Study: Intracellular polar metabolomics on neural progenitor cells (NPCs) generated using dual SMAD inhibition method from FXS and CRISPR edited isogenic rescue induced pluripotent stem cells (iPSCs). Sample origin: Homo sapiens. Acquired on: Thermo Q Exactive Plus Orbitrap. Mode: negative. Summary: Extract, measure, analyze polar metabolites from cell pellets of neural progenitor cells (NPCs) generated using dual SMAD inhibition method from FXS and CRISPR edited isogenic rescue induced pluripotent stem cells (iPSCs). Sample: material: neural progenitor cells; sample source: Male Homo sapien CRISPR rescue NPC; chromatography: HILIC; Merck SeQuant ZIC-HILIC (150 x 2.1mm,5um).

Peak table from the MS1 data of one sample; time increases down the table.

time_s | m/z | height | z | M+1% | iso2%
507 | 183.067 | 1.1e5 | - | - | -
507 | 194.939 | 1.0e5 | - | - | -
507 | 530.173 | 8.9e4 | 1 | 22 | -
507 | 328.925 | 8.7e4 | 1 | 10 | -
507 | 110.043 | 8.6e4 | - | - | -
508 | 174.954 | 5.9e5 | - | - | -
508 | 292.892 | 5.6e5 | - | - | -
508 | 310.902 | 4.7e5 | - | - | -
508 | 193.035 | 2.6e5 | - | - | -
508 | 233.924 | 2.6e5 | 1 | 9 | 6
508 | 122.975 | 2.3e5 | - | - | -
508 | 156.943 | 2.2e5 | - | - | -
508 | 234.921 | 1.8e5 | - | - | -
508 | 236.056 | 1.4e5 | - | - | -
508 | 201.059 | 1.1e5 | - | - | -
508 | 364.889 | 9.5e4 | - | - | -
508 | 211.072 | 9.1e4 | - | - | -
508 | 117.054 | 8.4e4 | - | - | -
508 | 311.901 | 7.9e4 | - | - | -
508 | 94.971 | 7.1e4 | - | - | -
508 | 193.090 | 6.6e4 | - | - | -
508 | 286.912 | 5.6e5 | - | - | -
508 | 288.909 | 2.7e5 | - | - | -
508 | 370.869 | 1.3e5 | 1 | 24 | 15
508 | 670.175 | 1.2e5 | 1 | 25 | -
508 | 293.891 | 1.1e5 | - | - | -
510 | 191.019 | 4.8e5 | - | - | -
510 | 78.965 | 3.9e5 | - | - | -
510 | 251.071 | 2.6e5 | 1 | 7 | -
510 | 254.067 | 1.8e5 | 1 | 9 | -
510 | 209.934 | 1.7e5 | - | - | -
510 | 287.912 | 1.3e5 | - | - | -
510 | 152.034 | 9.1e4 | - | - | -
510 | 294.888 | 8.9e4 | - | - | -
510 | 484.880 | 2.1e5 | - | - | -
510 | 388.892 | 1.0e5 | 1 | 40 | 15
510 | 350.040 | 7.0e4 | - | - | -
511 | 156.066 | 2.5e5 | - | - | -
511 | 198.078 | 2.5e5 | - | - | -
511 | 182.045 | 2.4e5 | - | - | -
511 | 94.982 | 2.0e5 | - | - | -
511 | 116.927 | 2.0e5 | - | - | -
511 | 265.148 | 1.9e5 | 1 | 14 | -
511 | 339.200 | 1.6e5 | - | - | -
511 | 110.974 | 1.5e5 | - | - | -
511 | 204.051 | 1.4e5 | - | - | -
511 | 212.056 | 1.4e5 | - | - | -
511 | 138.055 | 1.3e5 | - | - | -
511 | 177.040 | 1.1e5 | - | - | -
511 | 189.040 | 1.1e5 | - | - | -
511 | 141.066 | 9.1e4 | - | - | -
511 | 411.090 | 8.0e4 | - | - | -
511 | 232.028 | 8.0e4 | - | - | -
511 | 143.046 | 6.6e4 | - | - | -
511 | 180.033 | 6.5e4 | - | - | -
511 | 325.184 | 4.3e5 | - | - | -
511 | 261.073 | 2.6e5 | 1 | 9 | -
511 | 297.153 | 1.9e5 | - | - | -
511 | 421.066 | 7.3e4 | - | - | -
511 | 522.010 | 7.1e4 | - | - | -
512 | 311.169 | 4.3e5 | - | - | -
512 | 135.944 | 3.5e5 | - | - | -
512 | 178.017 | 3.1e5 | - | - | -
512 | 194.905 | 2.7e5 | - | - | -
512 | 74.992 | 1.7e5 | - | - | -
512 | 139.006 | 1.7e5 | - | - | -
512 | 130.929 | 1.1e5 | - | - | -
512 | 166.017 | 1.1e5 | - | - | -
512 | 79.956 | 8.1e4 | - | - | -
512 | 562.857 | 7.1e4 | - | - | -
512 | 81.033 | 6.9e4 | - | - | -
512 | 168.066 | 6.6e4 | - | - | -
512 | 147.055 | 6.3e4 | - | - | -
513 | 272.089 | 5.2e5 | 1 | 14 | -
513 | 488.162 | 4.1e5 | 1 | 21 | -
513 | 278.001 | 2.2e5 | - | - | -
513 | 657.121 | 9.0e4 | - | - | -
513 | 254.078 | 8.0e4 | 1 | 13 | -
513 | 304.062 | 6.8e4 | - | - | -
514 | 170.996 | 4.3e5 | - | - | -
514 | 243.044 | 3.9e5 | 1 | 12 | -
514 | 382.100 | 2.1e5 | 1 | 14 | -
514 | 635.144 | 2.0e5 | - | - | -
514 | 146.038 | 1.9e5 | - | - | -
514 | 288.066 | 1.8e5 | 1 | 14 | -
514 | 90.985 | 1.7e5 | - | - | -
514 | 152.534 | 1.4e5 | - | - | -
514 | 160.006 | 1.1e5 | - | - | -
514 | 100.984 | 9.0e4 | - | - | -
514 | 135.011 | 8.8e4 | - | - | -
514 | 398.988 | 8.4e4 | - | - | -
514 | 337.078 | 8.3e4 | - | - | -
514 | 466.869 | 7.7e4 | - | - | -
514 | 295.093 | 7.4e4 | - | - | -
514 | 235.072 | 6.5e4 | - | - | -
514 | 76.519 | 6.3e4 | - | - | -
514 | 320.011 | 2.8e5 | - | - | -
514 | 613.160 | 7.1e4 | 1 | 32 | -
515 | 94.991 | 2.2e5 | - | - | -
515 | 497.095 | 1.3e5 | 1 | 27 | -
515 | 153.029 | 1.0e5 | - | - | -
515 | 179.034 | 1.0e5 | - | - | -
515 | 165.066 | 8.4e4 | - | - | -
515 | 181.061 | 7.5e4 | - | - | -
515 | 261.055 | 7.2e4 | - | - | -
515 | 139.003 | 6.9e4 | - | - | -
516 | 397.988 | 3.6e5 | - | - | -
516 | 475.099 | 9.4e4 | - | - | -
516 | 475.966 | 7.0e4 | 1 | 24 | -
516 | 519.075 | 6.3e4 | - | - | -
517 | 77.968 | 4.9e5 | - | - | -
517 | 146.035 | 2.3e5 | - | - | -
517 | 146.032 | 1.1e5 | - | - | -
517 | 154.050 | 6.9e4 | - | - | -
517 | 370.881 | 6.2e4 | - | - | -
517 | 491.077 | 7.6e4 | 1 | 16 | -
518 | 73.028 | 5.8e5 | - | - | -
518 | 103.058 | 4.6e5 | - | - | -
518 | 130.040 | 4.1e5 | - | - | -
518 | 96.983 | 2.5e5 | - | - | -
518 | 315.069 | 1.9e5 | 1 | 22 | -
518 | 353.028 | 9.8e4 | - | - | -
518 | 336.898 | 9.3e4 | - | - | -
518 | 317.057 | 8.9e4 | - | - | -
518 | 84.044 | 8.8e4 | - | - | -
518 | 497.080 | 8.7e4 | - | - | -
518 | 78.973 | 8.0e4 | - | - | -
518 | 128.081 | 7.3e4 | - | - | -
518 | 337.063 | 2.4e5 | 1 | 13 | -
520 | 168.027 | 6.2e5 | - | - | -
520 | 147.042 | 4.6e5 | - | - | -
520 | 214.048 | 4.5e5 | - | - | -
520 | 331.046 | 1.6e5 | 1 | 10 | -
520 | 72.008 | 1.4e5 | - | - | -
520 | 202.003 | 1.3e5 | - | - | -
520 | 164.071 | 9.1e4 | - | - | -
520 | 357.133 | 8.4e4 | - | - | -
520 | 228.052 | 7.0e4 | - | - | -
520 | 337.051 | 8.4e4 | - | - | -
521 | 71.012 | 4.6e5 | - | - | -
521 | 136.039 | 1.2e5 | - | - | -
521 | 119.024 | 1.1e5 | - | - | -
521 | 185.111 | 8.1e4 | - | - | -
522 | 137.023 | 4.7e5 | - | - | -
522 | 343.076 | 2.0e5 | 1 | 10 | -
522 | 145.988 | 1.9e5 | - | - | -
522 | 329.112 | 1.8e5 | - | - | -
522 | 121.032 | 1.7e5 | - | - | -
522 | 146.063 | 1.5e5 | - | - | -
522 | 157.086 | 1.0e5 | - | - | -
522 | 70.028 | 9.1e4 | - | - | -
522 | 267.072 | 6.6e4 | - | - | -
524 | 173.966 | 4.1e5 | - | - | -
524 | 174.025 | 3.9e5 | - | - | -
524 | 174.052 | 3.5e5 | - | - | -
524 | 174.057 | 2.9e5 | - | - | -
524 | 130.929 | 1.1e5 | - | - | -
524 | 97.180 | 1.1e5 | - | - | -
524 | 152.034 | 7.7e4 | - | - | -
524 | 407.089 | 6.4e4 | 1 | 11 | -
525 | 96.992 | 1.5e5 | - | - | -
525 | 351.094 | 7.9e4 | - | - | -
527 | 116.024 | 1.4e5 | - | - | -
528 | 133.051 | 6.3e5 | - | - | -
528 | 136.050 | 6.3e5 | - | - | -
528 | 82.040 | 5.7e5 | - | - | -
528 | 108.019 | 5.3e5 | - | - | -
528 | 168.042 | 5.3e5 | - | - | -
528 | 134.034 | 5.1e5 | - | - | -
528 | 95.960 | 4.6e5 | - | - | -
528 | 124.050 | 4.3e5 | - | - | -
528 | 147.067 | 4.1e5 | - | - | -
528 | 144.056 | 2.3e5 | - | - | -
528 | 133.040 | 1.8e5 | - | - | -
528 | 134.071 | 1.7e5 | - | - | -
528 | 190.073 | 1.5e5 | - | - | -
528 | 205.159 | 1.5e5 | - | - | -
528 | 150.030 | 1.5e5 | - | - | -
528 | 166.061 | 1.5e5 | - | - | -
528 | 152.046 | 1.4e5 | - | - | -
528 | 185.082 | 1.3e5 | - | - | -
528 | 164.082 | 1.3e5 | - | - | -
528 | 171.077 | 1.2e5 | - | - | -
528 | 212.093 | 1.1e5 | - | - | -
528 | 187.024 | 1.1e5 | - | - | -
528 | 118.003 | 1.1e5 | - | - | -
528 | 100.003 | 9.5e4 | - | - | -
528 | 161.082 | 9.0e4 | - | - | -
528 | 111.055 | 8.9e4 | - | - | -
528 | 178.061 | 8.5e4 | - | - | -
528 | 199.061 | 8.4e4 | - | - | -
528 | 147.055 | 8.0e4 | - | - | -
528 | 141.066 | 6.6e4 | - | - | -
528 | 207.051 | 6.5e4 | - | - | -
528 | 97.181 | 6.3e4 | - | - | -
528 | 301.065 | 1.3e5 | - | - | -
529 | 122.984 | 5.5e5 | - | - | -
529 | 96.008 | 1.7e5 | - | - | -
529 | 280.036 | 1.6e5 | 1 | 4 | -
529 | 162.077 | 1.1e5 | - | - | -
